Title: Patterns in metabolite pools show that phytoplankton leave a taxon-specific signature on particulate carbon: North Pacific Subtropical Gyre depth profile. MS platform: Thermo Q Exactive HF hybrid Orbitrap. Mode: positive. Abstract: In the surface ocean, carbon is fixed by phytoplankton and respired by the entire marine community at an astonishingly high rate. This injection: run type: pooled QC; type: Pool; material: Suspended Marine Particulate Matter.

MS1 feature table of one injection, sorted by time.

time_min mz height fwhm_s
8.63 141.047 3.6e4 2
8.63 171.006 2.9e4 327
8.63 111.044 2.9e4 2
8.63 612.375 2.8e4 2
8.63 180.990 2.6e4 289
8.63 111.021 1.9e5 5
8.63 406.223 4.2e4 3
8.63 343.154 3.3e4 3
8.63 378.192 2.6e4 3
8.64 140.021 7.1e4 330
8.65 357.169 2.5e4 3
8.65 435.238 2.4e4 5
8.66 153.011 2.4e4 422
8.67 307.191 2.6e4 5
8.67 123.046 2.4e4 5
8.67 343.296 1.7e5 3
8.67 433.223 3.0e4 5
8.67 240.232 2.9e4 3
8.67 289.180 2.6e4 10
8.67 415.212 2.4e4 5
8.68 351.217 8.7e4 3
8.68 396.275 7.3e4 3
8.68 333.206 5.1e4 5
8.68 181.122 4.6e4 4
8.68 201.589 4.3e4 3
8.70 111.021 2.0e5 8
8.70 211.170 2.3e4 5
8.70 277.180 4.2e4 3
8.72 141.984 2.6e4 5
8.73 199.988 1.9e5 5
8.74 373.165 2.8e4 3
8.74 387.181 8.4e4 3
8.74 432.239 8.2e4 3
8.74 404.207 3.9e4 3
8.75 323.222 2.3e4 3
8.76 141.047 1.7e5 2
8.76 127.039 9.6e4 2
8.76 127.050 6.4e4 3
8.76 111.044 3.1e4 2
8.76 121.029 2.9e4 9
